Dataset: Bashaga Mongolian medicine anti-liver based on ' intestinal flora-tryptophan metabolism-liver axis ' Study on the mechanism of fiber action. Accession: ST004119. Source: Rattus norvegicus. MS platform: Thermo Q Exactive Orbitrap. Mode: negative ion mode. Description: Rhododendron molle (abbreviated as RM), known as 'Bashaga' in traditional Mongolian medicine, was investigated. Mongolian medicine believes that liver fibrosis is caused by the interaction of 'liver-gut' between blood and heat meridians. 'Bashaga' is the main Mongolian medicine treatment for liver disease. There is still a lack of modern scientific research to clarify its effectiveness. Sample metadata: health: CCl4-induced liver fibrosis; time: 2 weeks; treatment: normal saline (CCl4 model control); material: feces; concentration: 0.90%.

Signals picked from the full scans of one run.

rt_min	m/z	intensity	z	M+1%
0.70	117.9274	7.2e5	-	-
0.74	243.8991	3.3e6	-	-
0.74	125.8720	4.2e5	-	-
0.77	245.8946	1.2e6	-	-
0.85	146.9376	4.9e5	-	-
0.88	241.8987	4.2e5	-	-
0.92	209.9485	8.6e6	1	13
0.92	134.8935	6.0e5	-	-
0.95	192.9581	4.7e6	-	-
0.95	115.9195	2.3e6	-	-
0.95	278.9443	2.0e6	-	-
0.95	275.9060	1.1e6	1	18
0.95	389.8866	7.4e5	-	-
0.95	148.9487	5.4e5	-	-
0.99	272.9591	4.4e7	1	28
0.99	289.9491	2.3e7	1	26
0.99	158.9776	1.7e7	1	2
0.99	386.9394	1.3e7	1	40
0.99	306.9393	1.3e7	1	27
0.99	288.9366	6.9e6	1	8
0.99	402.9169	5.9e6	1	28
0.99	244.9638	5.2e6	1	25
0.99	175.9678	4.0e6	1	10
0.99	130.9825	3.2e6	1	12
0.99	261.9542	3.1e6	1	24
0.99	174.9553	2.9e6	1	3
0.99	472.9248	2.7e6	-	-
0.99	500.9200	2.6e6	-	-
0.99	403.9295	2.3e6	-	-
0.99	159.9783	2.0e6	1	15
0.99	262.9301	2.0e6	1	25
0.99	305.9266	1.6e6	-	-
0.99	358.9445	1.4e6	-	-
0.99	114.9876	1.2e6	1	12
0.99	132.9223	9.9e5	-	-
0.99	276.9539	7.3e5	-	-
0.99	418.8933	6.4e5	-	-
0.99	146.9602	6.0e5	-	-
0.99	298.8823	5.5e5	-	-
0.99	304.9084	5.3e5	1	26
0.99	270.9435	4.0e5	-	-
1.06	508.8694	1.1e6	-	-
1.06	362.9407	5.0e5	-	-
1.09	226.9656	6.1e6	-	-
1.09	394.8887	2.7e6	-	-
1.09	326.9014	2.5e6	-	-
1.09	412.8612	7.4e5	-	-
1.09	212.9205	7.3e5	-	-
1.13	112.9844	6.6e6	-	-
1.13	128.9585	5.9e6	-	-
1.13	280.9084	3.5e6	-	-
1.13	296.8823	2.6e6	-	-
1.13	364.8697	2.4e6	-	-
1.13	264.9344	2.2e6	-	-
1.13	348.8958	2.0e6	-	-
1.13	196.9464	1.4e6	-	-
1.13	129.9747	1.3e6	-	-
1.13	145.9487	8.3e5	-	-
1.13	180.9723	8.2e5	-	-
1.13	248.9604	7.8e5	-	-
1.13	190.9278	4.5e5	-	-
1.13	381.8601	4.4e5	-	-
1.13	130.9566	4.3e5	-	-
1.13	297.8986	4.2e5	-	-
1.16	154.0612	4.3e5	-	-
1.20	118.0498	8.1e5	-	-
1.20	146.9650	4.1e5	-	-
1.23	132.0291	1.2e6	-	-
1.23	214.0481	9.9e5	-	-
1.23	108.9007	9.3e5	-	-
1.23	260.0347	6.2e5	-	-
1.23	302.1358	6.0e5	-	-
1.23	273.0383	5.8e5	-	-
1.23	132.8667	5.5e5	-	-
1.23	317.1466	5.3e5	-	-
1.23	131.0814	4.8e5	-	-
1.23	257.8191	4.4e5	-	-
1.23	204.0038	4.0e5	-	-
1.27	197.8073	3.3e7	-	-
1.27	195.8103	2.6e7	-	-
1.27	215.0322	1.7e7	1	6
1.27	199.8043	1.6e7	-	-
1.27	146.0448	1.1e7	1	5
1.27	134.8935	5.5e6	-	-
1.27	160.8410	4.4e6	-	-
1.27	162.8381	4.1e6	-	-
1.27	226.0387	2.1e6	1	6
1.27	136.8905	1.9e6	-	-
1.27	278.9813	1.7e6	-	-
1.27	128.0341	1.5e6	-	-
1.27	303.9210	1.4e6	-	-
1.27	164.8351	1.3e6	-	-
1.27	305.9180	9.6e5	-	-
1.27	319.1146	7.8e5	-	-
1.27	238.0485	4.3e5	-	-
1.27	125.8720	4.1e5	-	-
1.30	193.0347	6.0e6	1	6
1.30	245.0431	3.4e6	1	7
1.30	347.0751	1.8e6	-	-
1.30	155.0009	1.7e6	-	-
1.30	174.0875	1.7e6	1	6
1.30	195.0503	1.5e6	-	-
1.30	324.0937	1.4e6	1	13
1.30	225.0071	1.4e6	-	-
1.30	243.0177	1.3e6	-	-
1.30	213.0069	1.3e6	-	-
1.30	182.9961	9.8e5	-	-
1.30	211.0007	9.7e5	-	-
1.30	207.8361	8.0e5	-	-
1.30	152.9853	7.1e5	-	-
1.30	349.0719	7.1e5	-	-
1.30	315.0141	6.9e5	-	-
1.30	205.8390	6.5e5	-	-
1.30	259.0129	6.4e5	-	-
1.30	209.0661	5.5e5	-	-
1.30	267.9444	5.3e5	-	-
1.30	248.9707	5.2e5	-	-
1.30	394.0207	5.2e5	-	-
1.30	185.9859	5.0e5	-	-
1.30	222.9914	4.9e5	-	-
1.30	235.9416	4.5e5	-	-
1.30	255.8220	4.4e5	-	-
1.30	225.0611	4.4e5	-	-
1.30	229.0462	4.3e5	-	-
1.30	180.0327	4.1e5	-	-
1.34	256.0592	3.6e6	-	-
1.34	175.0239	1.9e6	1	7
1.34	258.0564	1.2e6	-	-
1.34	317.0644	1.1e6	-	-
1.34	113.0232	9.5e5	-	-
1.34	149.0445	9.0e5	-	-
1.34	138.9696	5.7e5	-	-
1.34	341.8946	5.3e5	-	-
1.34	237.0612	4.7e5	-	-
1.37	377.0856	1.7e7	1	15
1.37	179.0553	3.6e6	1	7
1.37	264.0725	2.9e6	1	10
1.37	227.0227	1.9e6	1	7
1.37	273.9105	1.7e6	-	-
1.37	197.0118	1.6e6	-	-
1.37	431.1041	1.0e6	-	-
1.37	275.9074	9.9e5	-	-
1.37	437.0969	6.8e5	-	-
1.37	131.0338	6.8e5	-	-
1.37	488.1622	6.0e5	-	-
1.37	453.1025	4.2e5	-	-
1.41	404.1046	1.3e7	1	13
1.41	341.1089	8.5e6	1	13
1.41	116.9273	7.7e6	-	-
1.41	387.1146	6.8e6	1	13
1.41	161.0446	6.8e6	1	6
1.41	308.0988	4.6e6	1	11
1.41	185.0213	3.1e6	1	3
1.41	221.0663	2.7e6	1	8
1.41	139.0059	2.5e6	-	-
1.41	283.0784	2.2e6	1	10
1.41	527.1385	1.7e6	-	-
1.41	484.0159	1.6e6	1	17
1.41	459.0450	1.5e6	1	26
1.41	101.0231	1.3e6	-	-
1.41	241.0021	1.1e6	-	-
1.41	300.0395	1.0e6	-	-
1.41	119.0338	1.0e6	-	-
1.41	441.0341	9.6e5	1	18
1.41	281.0878	9.4e5	1	11
1.41	209.0120	9.3e5	-	-
1.41	117.9275	8.2e5	1	8
1.41	439.0747	8.1e5	-	-
1.41	188.9968	7.5e5	-	-
1.41	736.1366	6.9e5	-	-
1.41	220.0823	6.2e5	-	-
1.41	263.0773	6.2e5	-	-
1.41	143.0339	6.0e5	-	-
1.41	266.0883	5.8e5	-	-
1.41	517.1412	5.2e5	-	-
1.41	606.1885	4.5e5	-	-
1.41	181.0168	4.5e5	-	-
1.41	114.9329	4.1e5	-	-
1.44	194.9962	5.7e5	-	-
1.44	417.1252	4.7e5	-	-
1.48	549.1675	2.6e6	1	21
1.48	503.1621	1.6e6	1	21
1.48	539.1389	5.8e5	1	21
1.48	235.0457	5.6e5	-	-
1.48	665.2145	5.5e5	1	28
1.48	301.1042	5.2e5	1	13
1.48	311.0986	5.2e5	-	-
1.48	357.1040	5.2e5	1	13
1.48	203.0668	4.1e5	-	-
1.48	217.0826	4.0e5	-	-
1.48	519.1571	3.9e5	1	27
1.51	566.1574	1.9e6	1	22
1.51	139.0502	9.5e5	1	6
1.51	177.0396	7.7e5	-	-
1.51	374.0942	5.8e5	1	13
1.51	621.0976	4.0e5	1	28
1.62	241.8988	5.4e5	-	-
1.66	243.8992	2.6e6	-	-
1.69	245.8946	9.8e5	-	-
1.77	133.0131	6.7e5	-	-
1.94	222.8295	1.1e6	-	-
1.94	224.8265	1.0e6	-	-
1.94	249.8487	7.5e5	-	-
1.94	146.9376	5.0e5	-	-
1.94	251.8458	4.6e5	-	-
2.04	134.0461	3.1e6	1	6
2.04	145.0132	1.4e6	1	5
2.04	139.0502	1.0e6	1	6
2.04	243.0621	9.3e5	1	8
2.04	206.9964	8.4e5	-	-
2.04	202.0286	6.1e5	-	-
2.04	399.1145	4.5e5	1	14
2.08	111.0188	1.2e6	1	4
2.08	243.9679	1.1e6	-	-
2.08	299.9580	5.3e5	-	-
2.18	122.0236	6.6e5	-	-
2.25	222.8295	8.6e5	-	-
2.25	122.8930	3.9e5	-	-
2.29	243.8992	3.3e6	-	-
2.29	245.8946	1.3e6	-	-
2.29	197.8073	1.0e6	-	-
2.29	235.9259	7.5e5	-	-
2.29	207.9306	6.6e5	-	-
2.39	151.0252	9.2e6	1	5
2.39	135.0302	4.9e6	1	6
2.39	290.0883	2.6e6	1	11
2.39	158.0449	1.9e6	-	-
2.39	115.9195	1.4e6	-	-
2.39	191.0013	1.2e6	-	-
2.39	128.0342	8.4e5	-	-
2.39	186.0401	7.6e5	-	-
2.39	250.9514	6.6e5	-	-
2.39	160.0606	5.8e5	-	-
2.39	133.0495	5.4e5	-	-
2.39	200.0558	4.6e5	-	-
2.39	291.0182	4.1e5	-	-
2.42	269.1257	2.1e6	1	12
2.42	188.0558	2.0e6	-	-
2.42	264.0184	1.3e6	1	9
2.42	457.1202	1.2e6	1	18
2.42	198.0402	7.1e5	-	-
2.42	495.1841	6.4e5	1	27
2.42	337.0445	5.4e5	-	-
2.42	172.0607	4.8e5	-	-
2.42	619.1725	4.5e5	-	-
2.42	243.0621	3.9e5	-	-
2.42	224.0925	3.9e5	-	-
2.42	202.0716	3.9e5	-	-
2.46	206.9964	5.3e6	1	7
2.46	142.0499	1.4e6	-	-
2.46	355.1248	1.3e6	1	14
2.46	245.1142	9.5e5	-	-
2.46	292.1040	7.8e5	1	10
2.46	392.0294	4.3e5	-	-
2.46	274.0935	4.3e5	-	-
2.49	275.0233	1.0e7	1	10
2.49	117.0181	2.9e6	-	-
2.49	251.0784	6.9e5	-	-
2.49	216.9441	4.1e5	-	-
2.53	182.0452	9.5e6	1	9
2.53	138.0550	3.5e6	-	-
2.53	305.0338	2.2e6	1	10
2.53	181.0360	2.2e6	1	3
2.60	165.0410	1.0e6	-	-
2.60	241.0829	5.0e5	-	-
2.60	184.0608	4.2e5	-	-
2.63	147.0653	1.4e6	-	-
2.63	377.0915	5.7e5	1	16
2.67	222.0405	1.9e6	1	10
2.67	131.0339	1.6e6	-	-
2.67	232.0284	5.7e5	-	-
2.67	307.0860	5.6e5	-	-
2.70	218.1031	2.3e6	1	10
2.70	183.0293	1.5e6	-	-
2.70	226.0355	1.2e6	1	10
2.70	152.0344	4.3e5	-	-
2.74	253.1195	8.2e5	1	12
2.74	245.0125	6.3e5	-	-
2.74	233.1030	6.2e5	1	11
2.74	231.0873	5.9e5	1	16
2.74	189.0763	5.1e5	-	-
2.74	368.0991	4.5e5	1	16
2.78	206.0455	6.7e6	1	11
2.78	160.0396	1.9e6	-	-
2.78	198.0403	1.3e6	-	-
2.78	162.0552	8.9e5	-	-
2.78	156.0658	4.8e5	-	-
2.78	204.0297	4.7e5	-	-
2.81	259.1301	5.6e5	1	14
2.85	184.0609	1.4e6	-	-
2.85	115.0389	4.2e5	-	-
2.92	239.1037	5.6e5	-	-
2.92	383.0921	4.5e5	-	-
2.92	278.0671	4.5e5	-	-
2.96	161.0811	1.7e6	1	8
2.96	183.0292	1.4e6	-	-
2.96	469.0812	1.2e6	-	-
2.96	289.1659	7.1e5	1	14
2.99	144.0445	3.7e6	-	-
2.99	291.1274	1.0e6	-	-
2.99	303.1450	5.7e5	1	18
2.99	536.2076	5.1e5	-	-
2.99	307.0860	4.2e5	1	17
2.99	301.1293	4.0e5	-	-
3.03	206.0453	1.2e8	1	11
3.03	162.0551	2.9e7	1	9
3.03	160.0395	8.3e6	1	11
3.03	305.9712	7.7e6	1	14
3.03	188.0346	2.7e6	1	11
3.03	435.0811	1.6e6	-	-
3.03	117.0545	1.2e6	-	-
3.03	413.0994	1.1e6	-	-
3.03	359.0807	8.7e5	1	17
3.03	455.1020	5.3e5	1	12
3.03	363.1595	5.0e5	-	-
3.03	361.0962	4.8e5	-	-
3.03	271.1188	4.8e5	-	-
3.03	350.9685	4.7e5	-	-
3.03	303.0909	4.6e5	1	15
3.03	281.1067	4.5e5	-	-
3.03	257.1030	4.4e5	-	-
3.03	287.9607	4.3e5	-	-
3.03	333.1015	4.1e5	-	-
3.03	305.1065	4.0e5	-	-
3.06	269.0416	1.6e6	1	12
3.06	397.1868	1.2e6	-	-
3.06	319.0857	6.6e5	1	8
3.06	309.1016	4.8e5	-	-
3.06	539.1707	4.1e5	-	-
3.06	296.6170	4.0e5	-	-
3.10	259.1551	3.4e6	1	13
3.10	379.1763	6.3e5	-	-
3.10	366.8875	5.7e5	-	-
3.10	368.8845	5.4e5	-	-
3.10	467.0654	5.1e5	-	-
3.10	345.1005	4.2e5	-	-
3.10	261.0880	4.0e5	-	-
3.13	285.1708	1.4e7	1	15
3.13	134.8936	2.0e6	-	-
3.13	259.1188	1.3e6	1	10
3.13	136.8906	6.4e5	-	-
3.13	656.2972	5.3e5	2	64
3.13	287.0960	4.3e5	-	-
3.17	165.0184	1.1e7	1	8
3.17	287.1864	1.1e7	1	16
3.17	121.0283	3.1e6	1	8
3.17	195.0656	2.8e6	1	11
3.17	220.0611	1.0e6	-	-
3.17	264.9447	8.8e5	-	-
3.17	177.0549	8.7e5	-	-
3.17	343.0491	6.7e5	-	-
3.17	437.0910	6.0e5	-	-
3.17	133.0648	4.5e5	-	-
3.17	343.0859	4.4e5	1	19
3.17	280.1192	4.4e5	-	-
3.20	243.1236	2.2e7	1	13
3.20	229.1442	1.1e7	1	12
3.20	610.4183	1.7e6	1	32
3.20	295.1219	4.6e5	-	-
3.20	323.0804	4.3e5	-	-
3.20	299.1500	4.3e5	-	-
3.20	635.2720	4.0e5	-	-
3.24	185.0270	5.8e6	-	-
3.24	361.2234	2.5e6	1	19
3.24	627.4084	1.9e6	1	37
3.24	487.2374	1.0e6	1	26
3.24	201.1126	6.2e5	-	-
3.24	197.0449	5.3e5	-	-
3.24	423.0757	4.4e5	-	-
3.24	261.1344	4.3e5	-	-
3.27	144.0444	6.4e6	1	9
3.27	723.5024	4.7e6	-	-
3.27	740.4925	3.8e6	-	-
3.27	361.1297	1.9e6	1	18
3.27	424.1250	5.9e5	-	-
3.27	215.0920	5.6e5	-	-
3.27	175.0967	4.4e5	-	-
3.27	466.2924	4.2e5	1	39
3.31	190.0502	8.0e6	1	12
3.31	241.1079	5.3e6	1	14
3.31	227.1285	5.1e6	1	12
3.31	209.0450	4.8e6	1	11
3.31	146.0601	4.3e6	1	11
3.31	836.5859	3.5e6	1	54
3.31	853.5760	2.5e6	1	44
3.31	243.1599	1.6e6	1	12
3.31	307.0859	6.4e5	-	-
3.31	253.0715	6.4e5	-	-
3.31	331.1198	5.0e5	-	-
3.31	363.2392	4.0e5	-	-
3.34	173.0810	4.4e6	-	-
3.34	445.1141	2.2e6	1	24
3.34	949.6697	1.5e6	1	58
3.34	369.1125	1.2e6	-	-
3.34	257.1394	1.1e6	1	18
3.34	217.1077	9.6e5	-	-
3.34	447.1302	8.5e5	1	30
3.34	159.0653	7.0e5	-	-
3.34	966.6600	6.9e5	1	62
3.34	435.1666	5.1e5	1	21
